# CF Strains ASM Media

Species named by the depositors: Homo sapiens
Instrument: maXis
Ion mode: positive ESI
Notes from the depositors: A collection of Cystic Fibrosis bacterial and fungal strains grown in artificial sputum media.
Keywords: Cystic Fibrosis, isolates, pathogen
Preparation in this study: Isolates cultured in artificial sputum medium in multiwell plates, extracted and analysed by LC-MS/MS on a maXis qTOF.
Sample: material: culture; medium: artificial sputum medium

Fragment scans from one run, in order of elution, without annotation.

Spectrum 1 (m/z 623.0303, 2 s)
106.0493 143
269.9306 195
274.9331 115
287.9466 167
292.9389 87
331.9676 147
347.0356 125
353.9521 127
373.9716 145
393.9699 552
394.9622 89
395.9633 87
411.9795 87
413.9800 230
415.9677 149
416.9567 143
455.9839 145
475.9883 330
477.9895 383
478.9904 99
492.4435 125
540.0060 840
541.0037 145
558.0143 383
623.0302 999

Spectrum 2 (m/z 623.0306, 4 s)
131.0016 140
137.1352 159
229.9143 140
287.9422 140
290.9283 129
291.9362 148
329.9659 144
331.9544 321
333.9523 207
351.9622 142
353.8618 100
395.9672 126
413.9700 201
415.9763 159
416.9811 177
434.8005 157
455.9844 343
457.9875 203
475.9897 303
477.9867 589
519.9981 103
540.0030 639
558.0143 325
559.0089 231
623.0322 999

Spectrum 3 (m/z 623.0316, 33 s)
185.9534 109
206.9667 82
207.9820 98
270.9897 125
292.9301 125
311.9485 80
336.9496 100
351.9604 113
393.9723 249
413.9719 143
414.9580 178
415.9774 156
455.9815 165
457.0006 87
457.9788 171
475.9879 85
477.5726 125
477.9946 169
486.1424 114
540.0038 999
541.0156 134
558.0193 282
623.0293 810

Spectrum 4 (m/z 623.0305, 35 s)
250.9125 94
291.9343 96
331.9527 232
351.9544 133
373.9637 128
391.9792 183
393.9707 166
395.9654 84
415.9710 75
416.9588 183
455.9775 112
458.9862 133
475.9949 108
477.9792 314
478.9984 148
540.0074 999
540.9975 73
558.0340 288
602.0093 84
621.1027 110
623.0322 707

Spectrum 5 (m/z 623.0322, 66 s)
125.9882 102
144.0452 96
164.9562 110
168.0032 99
258.9021 99
276.3001 122
287.9993 99
309.9555 276
349.9613 182
352.9481 123
391.9750 151
393.9727 256
404.8562 112
413.9778 126
415.9699 193
455.9885 130
475.9975 126
477.9907 217
478.9907 203
479.0242 118
530.1619 102
533.7380 102
540.0035 999
556.3280 110
558.0125 323
560.0334 131
610.9734 115
623.0295 874

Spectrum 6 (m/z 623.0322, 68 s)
106.9930 137
125.9895 216
165.0277 133
168.0021 128
191.9619 133
208.9659 124
270.9766 124
288.9211 124
290.0034 131
308.8192 150
312.9445 139
330.9403 124
331.9607 320
349.9682 126
351.9604 170
354.9462 135
393.9679 250
394.9584 170
397.9823 139
455.2885 144
455.9920 172
457.9731 144
475.9997 259
477.9812 427
489.9408 131
540.0012 999
558.0157 263
623.0304 836

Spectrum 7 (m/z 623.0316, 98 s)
183.9934 129
187.0203 137
213.8535 142
266.9279 123
291.9499 158
308.8753 118
329.9540 131
331.9561 220
340.1931 129
351.9596 285
369.9653 129
371.9715 118
373.9639 125
393.9665 389
415.9726 239
455.9873 192
456.9854 304
457.9911 158
458.7607 137
475.9985 230
477.9799 169
498.9804 125
499.2602 118
540.0060 999
541.0078 186
558.0255 351
620.3156 129
623.0264 936

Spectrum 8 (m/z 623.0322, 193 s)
99.9951 125
120.0775 150
143.1284 133
225.0814 154
269.1737 137
279.1343 218
279.1794 142
310.9262 131
311.9517 216
334.9451 129
345.2643 152
366.9588 139
382.1347 131
393.9730 191
414.1530 150
415.9781 144
455.9840 187
457.0060 133
457.9766 221
477.9837 524
479.0077 135
493.7593 133
496.0057 268
530.3140 148
540.0068 691
541.0350 129
558.0208 127
623.0301 999

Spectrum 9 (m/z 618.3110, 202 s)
120.0796 437
157.0969 430
181.0554 463
183.1531 390
185.1655 404
187.1100 390
188.1475 404
199.1078 463
227.1071 708
247.9382 404
248.1386 423
264.0743 589
264.1680 417
291.9295 417
312.2137 404
323.0954 529
324.0696 423
325.2480 390
341.2204 410
342.1684 695
343.1718 715
393.9741 900
407.2520 410
455.9901 437
475.9880 615
477.9849 635
518.2385 450
540.0057 999

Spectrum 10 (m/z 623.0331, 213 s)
86.0991 173
169.1389 124
176.8328 122
191.9620 122
213.0828 206
214.1646 140
231.1487 128
268.9876 175
287.9524 134
288.9381 126
332.1204 157
351.9608 204
354.9417 155
371.9732 144
385.1050 132
415.9720 159
431.9824 122
436.0242 124
441.2907 124
468.3947 122
475.9947 244
477.2425 178
477.9902 504
540.0070 999
541.0148 207
558.0293 238
592.2131 124
623.0302 908

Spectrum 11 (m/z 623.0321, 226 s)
116.0728 123
127.0459 113
138.0656 127
144.1217 116
152.0529 122
167.0180 116
213.9639 118
236.1103 114
269.9334 125
286.9346 122
288.9314 136
306.9742 114
311.9467 120
320.1203 109
329.9612 125
343.1361 122
351.9602 177
352.9349 113
433.2062 298
455.9839 241
471.1306 116
475.9895 114
477.9947 161
540.0076 736
541.0023 240
558.0215 125
559.0184 136
623.0265 999

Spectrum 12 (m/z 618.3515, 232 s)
86.0918 236
114.8383 232
129.1088 236
202.0785 294
226.0845 253
227.1749 261
227.9564 253
228.1802 240
245.1114 270
270.9834 261
280.9191 261
302.1558 294
312.1470 294
322.0581 257
346.0329 274
349.9673 352
351.9821 236
393.9770 452
399.0230 369
413.9749 435
435.9809 236
440.2018 294
459.2762 253
477.9852 423
540.0095 999
558.0164 775
581.9209 249
616.2874 245

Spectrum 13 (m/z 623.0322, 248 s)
92.9881 159
116.0672 208
120.0803 305
126.0508 151
175.0504 198
183.1289 174
209.9788 159
243.9386 161
247.9288 156
264.9343 166
288.9382 156
289.9474 186
331.9537 280
333.9501 233
352.9456 159
393.9690 226
413.9763 201
414.9582 176
415.9709 198
451.8301 235
475.9932 183
477.9917 521
540.0025 860
541.0094 230
542.0139 159
558.0135 263
559.0098 181
623.0307 999

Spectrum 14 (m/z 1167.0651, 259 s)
107.0774 125
215.0878 131
236.0035 123
242.2465 85
246.0638 999
247.0664 261
294.1823 101
319.1573 90
344.1902 83
563.7850 75
603.9437 83
629.8430 94
705.9516 68
727.8527 66
741.8954 70
758.1071 145
768.6631 120
791.9844 77
853.9952 79
854.9598 107
875.7711 72
876.8773 90
906.8315 75
907.0291 105
943.9938 392
944.9965 118
945.9993 83
1038.6564 77

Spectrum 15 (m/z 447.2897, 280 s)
80.9458 105
83.0699 109
109.0300 149
123.1132 109
133.0688 123
149.0236 153
174.8769 128
190.9718 195
202.1095 112
221.9814 118
240.9579 105
244.1156 121
245.0638 105
245.1571 151
246.1385 132
246.9282 135
267.9095 123
271.1501 137
277.0013 139
286.9379 112
302.0313 105
353.1949 118
368.9947 146
389.0237 112
390.1615 121
410.2420 130
445.2751 128
447.2926 999

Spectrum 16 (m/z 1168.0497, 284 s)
131.0131 88
223.1380 80
225.0663 64
246.0607 72
247.0489 999
248.0577 136
249.0851 69
270.0450 119
365.1065 75
410.1133 67
441.0446 50
454.8590 94
467.1094 75
490.9097 52
614.2065 72
702.0274 69
714.2042 55
728.1475 60
892.5751 64
927.8914 55
942.0963 60
943.9926 226
944.9599 66
945.0305 61
947.0327 69
947.7363 71
1037.0360 67
1133.9071 83

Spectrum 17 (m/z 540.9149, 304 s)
95.0254 118
115.0259 102
121.0291 101
152.9994 297
168.0628 112
181.0680 213
200.9545 350
202.9527 169
210.0689 651
274.0307 193
300.1098 101
352.9474 999
353.0086 113
353.9532 141
354.9463 781
355.9475 254
356.9421 160
379.0330 916
380.0363 267
381.0317 762
382.0367 195
382.0903 110
433.9807 153
442.9404 193
444.9206 128
446.9252 118
538.9215 169
540.9141 475

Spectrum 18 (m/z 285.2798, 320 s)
103.0534 78
119.0504 85
120.0448 89
129.0682 79
130.0312 109
130.0650 74
145.0522 85
151.0179 74
158.0600 190
159.0685 999
160.0753 174
161.1794 127
172.0765 384
173.1150 104
184.0756 230
185.0837 83
186.0903 69
196.0711 73
198.0900 405
199.0970 121
202.0842 83
210.0855 81
224.2858 71
226.1234 73
238.1277 73
270.1841 785
270.2444 90
271.1864 75

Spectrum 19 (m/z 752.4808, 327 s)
160.0458 59
179.0684 32
226.0129 38
227.7675 38
264.1433 43
264.1974 38
265.9547 35
266.1524 999
266.1946 38
266.2342 37
267.1550 251
268.1646 32
284.1639 79
285.1631 64
307.1712 38
308.1878 38
343.1918 40
356.1904 35
396.1609 40
440.2772 41
461.0846 52
485.6918 43
509.3162 126
510.3727 40
536.9357 43
632.1754 39
722.0354 44
731.9401 35

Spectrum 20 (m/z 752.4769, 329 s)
100.9475 88
113.9666 78
134.9350 92
164.0972 123
181.0207 99
183.0456 124
221.9904 90
240.2273 76
266.1516 999
266.1871 108
267.1566 292
272.1266 87
284.1802 81
298.0648 88
300.1103 101
307.1799 119
326.1665 76
345.1497 90
366.2926 90
397.2415 78
409.1639 81
414.6790 94
436.8799 85
462.2674 117
509.3172 92
527.0412 74
530.9823 78
679.0031 87

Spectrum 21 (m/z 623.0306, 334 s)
125.9914 320
167.9416 201
168.0060 177
207.9845 198
228.8667 186
246.9908 183
269.9372 213
276.9319 177
315.2946 192
331.9518 274
337.2079 177
373.9688 323
387.8054 177
393.9814 180
409.1799 186
415.9590 180
444.0596 219
455.9998 405
475.9887 487
476.1057 216
476.9893 177
477.9845 493
523.2553 201
540.0055 728
541.0118 271
558.0164 692
621.4223 917
623.0316 999

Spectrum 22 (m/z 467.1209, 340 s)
84.0803 85
106.0677 121
109.1026 95
123.1154 97
124.9951 107
156.0968 113
170.9664 115
184.0365 131
184.0787 168
203.0204 105
210.9938 73
242.0143 97
244.1248 103
262.0559 87
265.0797 127
281.1254 113
283.8182 65
337.2588 109
377.2267 65
377.2654 89
385.1868 63
391.0178 79
409.1620 999
410.1706 283
411.1627 87
419.2776 109
431.2389 65
435.2398 87

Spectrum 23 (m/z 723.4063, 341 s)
151.0007 88
184.0365 108
193.1315 94
244.9548 110
258.8223 90
267.1259 90
296.0432 88
314.8711 112
322.2577 116
332.8706 154
335.0997 209
336.1099 277
336.2192 165
338.2216 100
338.2525 124
339.3099 104
359.2502 88
388.2242 110
409.1629 999
410.1683 632
411.1706 187
427.8730 90
557.6279 88
559.1263 88
560.9751 88
607.9803 136
610.9640 118
667.0231 92

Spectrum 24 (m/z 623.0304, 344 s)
117.0515 179
131.0017 167
223.0519 167
235.0273 182
272.0117 170
282.2833 185
287.9524 206
307.1798 188
337.2297 167
351.9553 304
433.9637 173
455.9857 203
456.0484 215
457.9878 355
475.9898 243
476.0239 182
476.4483 215
477.9864 258
538.7792 194
540.0078 999
541.0079 237
551.0478 210
558.0122 282
590.5069 170
617.9612 188
620.3965 252
621.3995 200
623.0351 738

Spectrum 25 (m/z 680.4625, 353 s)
111.0444 205
115.0344 202
119.0927 268
145.0731 150
179.0337 146
257.0188 146
268.2677 167
295.7699 272
353.1280 202
385.0078 143
385.3355 195
414.2824 146
420.8792 150
425.1434 188
428.0255 143
430.0843 167
446.0517 195
452.7435 181
466.8990 132
512.0713 115
513.2685 139
565.0319 150
569.2736 143
581.2595 139
665.0230 164
672.2139 164
677.3880 185
680.4609 999

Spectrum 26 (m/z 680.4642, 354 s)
97.1041 175
131.0040 134
135.0274 122
147.0647 145
158.9687 137
192.9798 150
222.8917 129
227.0000 122
250.1624 145
257.1303 119
260.0552 177
270.1924 124
279.2324 162
297.0087 134
316.1179 167
353.1317 134
355.2603 145
395.7097 147
469.9320 145
515.2474 139
534.9380 129
554.0992 127
564.9846 122
568.9083 124
622.0399 147
627.3461 124
677.0413 122
680.4646 999

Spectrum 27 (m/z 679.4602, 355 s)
141.0904 151
144.9582 151
151.0056 87
162.0461 97
176.0645 112
184.9952 110
185.1196 95
216.1181 104
238.8520 106
264.9117 125
326.8920 130
341.0515 106
341.1911 132
357.2751 117
380.8571 95
385.1714 84
437.1000 138
453.1833 106
476.3311 106
509.0706 119
513.0161 91
569.0267 128
571.0200 87
593.7332 132
617.0771 104
622.9325 102
647.3790 121
679.4557 999

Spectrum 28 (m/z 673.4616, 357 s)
68.9833 55
117.0859 70
130.9971 53
151.0764 52
207.0966 57
234.1777 71
262.8514 53
317.2108 61
337.2375 123
338.1940 56
341.2053 611
342.2121 80
343.2134 117
357.2021 65
358.2111 53
358.7267 69
359.1652 90
359.2160 999
360.2194 318
361.1403 65
362.1042 58
363.2968 69
364.2104 57
381.1402 61
392.0091 66
432.1021 61
499.0912 61
633.4506 54

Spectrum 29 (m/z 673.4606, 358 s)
117.0902 111
124.1166 126
135.9320 94
156.9848 109
175.1293 103
176.8725 115
195.7732 132
275.1880 97
297.2450 97
309.2248 105
317.2161 115
337.2321 153
337.2662 99
341.2067 925
342.2162 315
344.2159 115
354.3054 139
357.2069 145
358.1924 109
359.2155 999
360.2206 336
363.1453 120
368.1742 122
378.2121 107
378.8154 99
395.2234 126
434.9581 145
550.2827 97

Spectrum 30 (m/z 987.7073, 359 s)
243.0484 142
261.8855 119
307.0474 126
335.1813 111
341.2036 147
359.2151 999
360.2280 286
376.1891 131
409.1743 142
453.1852 149
457.1825 164
531.4357 116
597.0071 114
611.1263 139
632.4205 230
633.4292 106
639.9604 175
650.4222 111
657.1772 116
659.1661 131
667.2757 137
672.0331 144
673.1467 111
673.4588 109
713.5773 159
762.0911 106
836.3174 116
902.9563 126
